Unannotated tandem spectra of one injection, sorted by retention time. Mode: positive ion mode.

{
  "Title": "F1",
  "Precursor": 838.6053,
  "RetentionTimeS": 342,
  "mz_values": [780.5573, 838.6078, 184.0724],
  "intensity_values": [1000, 306, 104]
}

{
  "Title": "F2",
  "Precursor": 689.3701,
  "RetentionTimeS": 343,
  "mz_values": [548.4766, 184.0728, 547.4728],
  "intensity_values": [1000, 128, 96]
}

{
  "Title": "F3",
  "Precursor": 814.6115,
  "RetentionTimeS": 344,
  "mz_values": [756.5552, 814.6060, 184.0722],
  "intensity_values": [1000, 309, 112]
}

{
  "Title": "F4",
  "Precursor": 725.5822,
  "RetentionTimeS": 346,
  "mz_values": [666.4847, 542.4922],
  "intensity_values": [1000, 582]
}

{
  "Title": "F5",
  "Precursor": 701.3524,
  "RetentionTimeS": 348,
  "mz_values": [560.4767, 184.0741, 559.5034],
  "intensity_values": [1000, 244, 41]
}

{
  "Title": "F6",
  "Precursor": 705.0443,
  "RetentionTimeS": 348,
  "mz_values": [184.0728, 185.0760, 124.9995, 686.5701, 86.0967],
  "intensity_values": [1000, 198, 44, 37, 20]
}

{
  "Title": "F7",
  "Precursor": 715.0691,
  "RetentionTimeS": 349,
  "mz_values": [703.5762, 704.5843, 184.0727, 715.0695, 574.4982, 573.4981, 706.5450, 666.4815, 573.4775, 542.4946, 667.4739, 667.5092, 543.5012, 185.0755, 543.4747, 502.5022, 520.5128, 704.5253, 573.4540],
  "intensity_values": [1000, 809, 482, 422, 407, 376, 335, 295, 173, 173, 148, 108, 95, 66, 44, 44, 31, 24, 23]
}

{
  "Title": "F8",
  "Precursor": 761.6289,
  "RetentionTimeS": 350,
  "mz_values": [703.5754, 184.0727, 576.5095],
  "intensity_values": [1000, 203, 119]
}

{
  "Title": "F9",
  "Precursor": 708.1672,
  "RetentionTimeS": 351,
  "mz_values": [184.0732, 185.0764, 186.0776, 124.9996],
  "intensity_values": [1000, 232, 54, 42]
}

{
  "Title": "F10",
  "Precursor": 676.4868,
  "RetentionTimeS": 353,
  "mz_values": [535.4739, 184.0719],
  "intensity_values": [1000, 171]
}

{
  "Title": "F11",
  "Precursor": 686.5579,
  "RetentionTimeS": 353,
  "mz_values": [668.5462, 506.4974, 686.5625, 250.2520, 391.2816, 524.5065, 279.1570, 506.5379, 391.3004, 488.4745, 488.4921, 476.4883, 524.4888, 184.0662, 268.2694, 279.1772],
  "intensity_values": [1000, 423, 331, 269, 150, 127, 89, 74, 50, 45, 40, 39, 34, 30, 29, 23]
}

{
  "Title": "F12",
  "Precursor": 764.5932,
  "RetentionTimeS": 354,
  "mz_values": [706.5403, 623.5036, 184.0728, 579.5270],
  "intensity_values": [1000, 197, 157, 51]
}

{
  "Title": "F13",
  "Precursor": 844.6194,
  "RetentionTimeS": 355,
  "mz_values": [757.5591, 184.0723, 826.6069, 756.5596, 744.5538, 502.5066, 785.4486, 264.2674, 785.4761, 520.5101, 366.3067, 758.5892, 786.5927, 785.4113, 367.3242, 185.0745, 756.5318, 778.5405, 504.5100, 365.3096, 731.5756, 264.2860, 59.0609],
  "intensity_values": [1000, 366, 149, 145, 133, 132, 98, 79, 58, 54, 51, 49, 46, 45, 41, 41, 39, 36, 34, 27, 23, 22, 22]
}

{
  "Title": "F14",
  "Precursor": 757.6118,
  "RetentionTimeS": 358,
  "mz_values": [184.0726, 185.0755, 755.1400, 124.9993, 86.0970],
  "intensity_values": [1000, 321, 82, 44, 20]
}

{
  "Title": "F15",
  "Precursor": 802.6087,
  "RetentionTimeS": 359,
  "mz_values": [744.5533, 184.0731],
  "intensity_values": [1000, 129]
}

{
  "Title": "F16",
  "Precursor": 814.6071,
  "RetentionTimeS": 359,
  "mz_values": [756.5539, 814.6004, 184.0727, 629.5446],
  "intensity_values": [1000, 281, 117, 46]
}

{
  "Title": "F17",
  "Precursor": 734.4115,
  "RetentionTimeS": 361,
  "mz_values": [184.0736, 185.0765, 186.0780, 732.2147, 125.0001],
  "intensity_values": [1000, 418, 194, 61, 30]
}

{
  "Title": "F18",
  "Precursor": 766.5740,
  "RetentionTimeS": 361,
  "mz_values": [577.5195, 625.5118, 624.5084, 749.5308, 623.5164, 339.2905, 583.4687, 340.2970],
  "intensity_values": [1000, 863, 127, 78, 71, 35, 28, 25]
}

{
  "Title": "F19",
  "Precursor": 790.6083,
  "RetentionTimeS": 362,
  "mz_values": [732.5561, 790.6089, 184.0732, 649.5145, 369.3527],
  "intensity_values": [1000, 196, 128, 26, 24]
}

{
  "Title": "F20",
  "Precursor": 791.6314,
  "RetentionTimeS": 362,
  "mz_values": [733.5589, 184.0733, 732.5559, 369.3550],
  "intensity_values": [1000, 130, 92, 22]
}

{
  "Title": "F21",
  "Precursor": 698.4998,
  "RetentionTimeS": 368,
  "mz_values": [681.4763, 698.5031, 119.0867, 413.3410, 561.3918, 413.3228],
  "intensity_values": [1000, 502, 190, 29, 27, 24]
}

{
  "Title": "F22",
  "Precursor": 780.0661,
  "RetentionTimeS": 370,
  "mz_values": [759.5781, 721.4818, 758.5701, 760.5829, 184.0731, 597.4922, 575.5027, 185.0750, 721.5590, 146.9825, 591.5423, 778.0742, 720.5621, 186.0798],
  "intensity_values": [1000, 750, 747, 711, 647, 591, 171, 94, 88, 82, 70, 53, 48, 39]
}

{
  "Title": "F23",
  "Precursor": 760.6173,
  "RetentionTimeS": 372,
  "mz_values": [184.0741, 185.0767, 186.0786, 758.1561, 125.0006, 619.5328, 86.0982],
  "intensity_values": [1000, 564, 309, 118, 60, 55, 26]
}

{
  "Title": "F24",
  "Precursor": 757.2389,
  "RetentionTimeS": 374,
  "mz_values": [184.0735, 733.5574, 755.5382, 754.5427, 185.0736, 754.5101, 732.5400, 732.5616, 755.5829, 550.4788, 573.5038, 476.3148, 186.0822, 696.4868, 616.5257],
  "intensity_values": [1000, 324, 267, 196, 144, 118, 116, 110, 99, 95, 43, 29, 25, 24, 22]
}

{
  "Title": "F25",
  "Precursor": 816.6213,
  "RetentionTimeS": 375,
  "mz_values": [758.5704, 675.5215, 184.0727, 631.5535],
  "intensity_values": [1000, 196, 127, 38]
}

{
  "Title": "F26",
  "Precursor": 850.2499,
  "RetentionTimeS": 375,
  "mz_values": [850.2448, 665.5519, 355.0710, 371.0992, 815.2275, 445.1139, 429.0830, 281.0547, 341.0135, 519.1145, 445.1401, 651.5362, 815.1925, 267.0039, 297.0771, 503.1040, 415.0430, 651.5052, 223.0603, 651.5569, 445.0885, 768.5800, 577.1262],
  "intensity_values": [1000, 520, 447, 298, 165, 138, 121, 108, 87, 71, 69, 68, 56, 48, 38, 26, 19, 18, 17, 16, 15, 13, 11]
}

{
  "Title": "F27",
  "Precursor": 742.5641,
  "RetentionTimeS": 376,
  "mz_values": [601.5117, 600.5089, 599.5036],
  "intensity_values": [1000, 141, 86]
}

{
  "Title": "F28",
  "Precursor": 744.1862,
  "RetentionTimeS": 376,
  "mz_values": [184.0727, 602.5194, 603.5330, 601.5140, 575.5031, 603.5056, 719.6000, 575.5277, 313.2701, 339.2915, 601.4919, 600.5297, 547.4700, 549.4822, 170.0535, 742.1896, 684.5541, 602.4681, 602.5529, 340.3012, 741.6033, 283.2292, 565.4778, 185.0807, 124.9994],
  "intensity_values": [1000, 904, 603, 445, 337, 287, 146, 140, 138, 119, 100, 100, 82, 55, 53, 48, 46, 43, 38, 32, 32, 30, 28, 27, 26]
}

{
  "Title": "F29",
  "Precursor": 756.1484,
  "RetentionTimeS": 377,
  "mz_values": [184.0730, 747.5737, 748.5763, 746.5862, 746.5599, 614.5038, 747.6221, 748.6059, 753.5725, 573.4686, 752.5555, 752.6097, 748.6461, 124.9967, 753.6033, 575.4874, 754.5237],
  "intensity_values": [1000, 586, 291, 155, 118, 115, 92, 69, 54, 48, 44, 44, 43, 35, 33, 29, 22]
}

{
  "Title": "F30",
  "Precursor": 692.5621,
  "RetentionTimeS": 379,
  "mz_values": [551.4931, 184.0731, 550.4924, 549.4938, 314.2732],
  "intensity_values": [1000, 136, 132, 105, 32]
}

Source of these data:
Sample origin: Homo sapiens
Run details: strain: HuH-7 Lok; medium: delipidated serum DMEM; treatment: oleic acid 200 uM; material: cultured hepatoma cells; method: positive mode QTOF lipidomics; genotype: GCKR P446L overexpression; time: 24 h
Project: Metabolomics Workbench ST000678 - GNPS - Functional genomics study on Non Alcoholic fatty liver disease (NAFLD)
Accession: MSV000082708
